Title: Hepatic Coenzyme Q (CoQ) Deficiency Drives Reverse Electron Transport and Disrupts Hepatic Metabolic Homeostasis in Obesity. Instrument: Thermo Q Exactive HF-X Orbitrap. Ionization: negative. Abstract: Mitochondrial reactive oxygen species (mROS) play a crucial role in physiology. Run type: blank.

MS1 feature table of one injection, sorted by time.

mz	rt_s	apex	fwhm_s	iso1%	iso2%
178.963	1127	3.1e4	99	-	-
212.800	1127	3.1e4	51	-	-
180.943	1127	2.5e4	9	-	-
200.945	1127	2.0e4	110	-	-
360.821	1127	1.9e4	48	-	-
95.014	1127	1.6e4	38	-	-
161.885	1127	1.1e4	24	-	-
218.922	1127	1.1e4	56	-	-
182.940	1127	1.1e4	50	-	-
358.881	1127	9.9e3	67	-	-
98.025	1127	7.7e3	17	-	-
196.895	1127	7.6e3	58	-	-
270.857	1127	7.1e3	9	-	-
242.176	1127	6.4e3	145	-	-
389.291	1127	6.3e3	101	-	-
227.898	1127	6.1e3	25	-	-
94.968	1127	5.7e3	7	-	-
135.973	1129	1.8e4	82	-	-
137.028	1129	1.6e4	140	-	-
406.869	1129	8.1e3	86	-	-
216.924	1130	1.9e4	45	-	-
107.050	1130	7.0e3	118	-	-
163.026	1130	5.7e3	44	-	-
163.942	1130	5.5e3	21	-	-
185.118	1130	5.2e3	20	-	-
322.886	1131	1.4e4	72	-	-
201.855	1131	1.4e4	46	-	-
210.914	1131	9.4e3	58	-	-
420.855	1131	8.6e3	78	-	-
94.989	1131	7.2e3	24	-	-
240.876	1133	2.2e4	73	-	-
270.850	1133	2.0e4	58	-	-
138.965	1133	1.9e4	48	-	-
182.922	1133	1.6e4	10	-	-
258.969	1133	1.2e4	55	-	-
203.854	1133	1.2e4	64	-	-
161.885	1133	1.1e4	17	-	-
201.951	1133	1.0e4	87	-	-
169.979	1133	9.8e3	81	-	-
242.104	1133	8.0e3	134	-	-
334.658	1133	7.8e3	35	-	-
225.900	1133	6.9e3	51	-	-
295.086	1133	6.7e3	133	-	-
137.927	1133	6.6e3	73	-	-
184.919	1133	6.2e3	51	-	-
244.911	1133	5.6e3	11	-	-
87.009	1133	5.0e3	20	-	-
132.840	1133	5.0e3	45	-	-
320.896	1133	5.0e3	26	-	-
294.179	1134	1.0e4	96	-	-
174.966	1134	8.1e3	39	-	-
160.009	1134	7.7e3	20	-	-
187.953	1134	6.7e3	66	-	-
297.244	1134	6.4e3	79	-	-
140.945	1134	6.3e3	46	-	-
193.908	1134	4.9e3	46	-	-
235.932	1134	4.9e3	14	-	-
81.046	1136	3.9e4	120	-	-
204.914	1136	2.5e4	130	-	-
268.851	1136	1.9e4	66	-	-
332.660	1136	1.4e4	29	-	-
94.947	1136	1.2e4	25	-	-
286.956	1136	7.4e3	77	-	-
221.155	1136	6.2e3	55	-	-
181.960	1136	6.1e3	44	-	-
157.989	1137	4.7e4	94	-	-
181.917	1137	3.5e4	23	-	-
174.913	1137	2.3e4	55	-	-
148.907	1137	2.1e4	36	-	-
251.839	1137	1.9e4	52	-	-
139.979	1137	1.8e4	67	-	-
358.822	1137	1.8e4	43	-	-
246.963	1137	1.8e4	79	-	-
334.778	1137	1.6e4	46	-	-
135.929	1137	1.4e4	70	-	-
262.920	1137	1.3e4	80	-	-
176.929	1137	1.3e4	65	-	-
330.663	1137	1.3e4	35	-	-
268.925	1137	1.2e4	103	-	-
116.963	1137	1.2e4	20	-	-
194.877	1137	1.2e4	15	-	-
310.878	1137	1.0e4	84	-	-
137.987	1137	1.0e4	91	-	-
137.918	1137	9.3e3	51	-	-
269.249	1137	8.0e3	142	-	-
94.973	1137	7.8e3	28	-	-
278.712	1137	7.2e3	36	-	-
254.888	1137	6.9e3	17	-	-
75.962	1137	6.4e3	125	-	-
88.049	1137	5.9e3	98	-	-
164.929	1137	5.9e3	55	-	-
180.943	1139	2.5e4	21	-	-
95.015	1139	1.1e4	10	-	-
244.807	1139	5.5e3	36	-	-
250.907	1139	5.0e3	39	-	-
336.776	1140	2.1e4	49	-	-
182.922	1140	1.3e4	14	-	-
176.911	1140	1.1e4	52	-	-
270.893	1140	1.0e4	55	-	-
286.917	1140	5.6e3	18	-	-
241.120	1141	8.9e3	110	-	-
134.837	1141	5.9e3	38	-	-
222.927	1143	3.0e4	111	-	-
227.794	1143	1.8e4	51	-	-
166.958	1143	1.6e4	94	-	-
136.970	1143	1.4e4	79	-	-
98.952	1143	1.0e4	44	-	-
271.854	1143	8.3e3	47	-	-
328.665	1143	5.3e3	14	-	-
184.968	1144	1.3e4	78	-	-
140.978	1144	1.3e4	68	-	-
94.947	1144	1.2e4	16	-	-
137.061	1144	1.1e4	157	-	-
172.929	1144	1.1e4	82	-	-
265.148	1144	9.9e3	109	-	-
228.916	1144	9.3e3	140	-	-
385.208	1144	8.7e3	114	-	-
418.326	1144	8.4e3	68	-	-
276.714	1144	8.1e3	58	-	-
224.982	1144	7.2e3	94	-	-
158.073	1144	5.0e3	22	-	-
171.977	1144	5.0e3	37	-	-
138.860	1146	5.1e4	56	-	-
108.082	1146	1.4e4	120	-	-
139.015	1146	8.4e3	155	-	-
238.901	1146	7.4e3	98	-	-
105.046	1146	5.7e3	35	-	-
159.103	1146	5.4e3	14	-	-
429.235	1146	5.1e3	19	-	-
202.900	1146	4.9e3	11	-	-
294.904	1147	4.9e4	107	-	-
94.998	1147	2.6e4	13	-	-
181.917	1147	2.6e4	25	-	-
148.950	1147	1.4e4	79	-	-
246.849	1147	1.0e4	60	-	-
248.847	1147	8.3e3	57	-	-
157.955	1147	7.1e3	113	-	-
141.047	1147	6.1e3	24	-	-
382.853	1147	5.4e3	17	-	-
148.088	1147	5.2e3	14	-	-
100.961	1147	5.0e3	130	-	-
132.896	1147	5.0e3	27	-	-
173.001	1148	1.1e4	18	-	-
291.200	1148	5.7e3	28	-	-
98.025	1148	5.3e3	13	-	-
118.970	1150	5.6e3	21	-	-
94.964	1153	2.2e4	13	-	-
201.020	1153	2.2e4	176	-	-
182.922	1153	1.4e4	24	-	-
169.877	1153	9.6e3	14	-	-
216.831	1153	8.4e3	123	-	-
136.096	1153	8.0e3	118	-	-
175.962	1153	6.6e3	59	-	-
328.892	1153	5.5e3	60	-	-
428.851	1153	5.0e3	22	-	-
150.112	1154	2.5e4	134	-	-
94.066	1154	1.6e4	117	-	-
180.840	1154	1.5e4	14	-	-
178.841	1154	1.4e4	28	-	-
144.067	1154	1.3e4	106	-	-
138.999	1154	8.8e3	138	-	-
298.925	1154	5.7e3	34	-	-
180.042	1154	5.6e3	32	-	-
214.833	1156	1.9e4	126	-	-
252.979	1156	7.4e3	71	-	-
94.940	1156	4.9e3	13	-	-
212.835	1159	2.2e4	135	-	-
244.906	1159	1.5e4	127	-	-
182.922	1159	1.1e4	20	-	-
176.844	1160	2.4e4	34	-	-
178.843	1160	1.9e4	29	-	-
150.938	1162	4.1e4	162	-	-
173.082	1162	8.0e3	85	-	-
172.833	1162	7.4e3	35	-	-
286.917	1162	6.9e3	72	-	-
168.067	1162	6.4e3	141	-	-
144.111	1162	6.0e3	64	-	-
149.932	1162	5.3e3	11	-	-
167.878	1163	1.4e4	40	-	-
160.912	1163	1.1e4	31	-	-
180.813	1163	6.6e3	87	-	-
191.922	1163	5.4e3	31	-	-
94.998	1165	2.2e4	26	-	-
169.878	1165	1.4e4	34	-	-
180.943	1165	1.4e4	13	-	-
364.890	1166	5.4e3	88	-	-
114.936	1168	5.0e4	54	-	-
356.862	1168	8.9e3	147	-	-
215.838	1168	5.8e3	38	-	-
189.943	1169	5.3e3	39	-	-
171.875	1171	5.9e3	29	-	-
116.935	1172	2.2e4	124	-	-
334.897	1172	2.1e4	99	-	-
172.917	1172	1.2e4	42	-	-
173.000	1172	1.1e4	54	-	-
74.962	1172	8.8e3	117	-	-
141.047	1172	8.5e3	68	-	-
116.963	1172	6.5e3	17	-	-
94.947	1174	9.7e3	17	-	-
299.260	1174	5.6e3	93	-	-
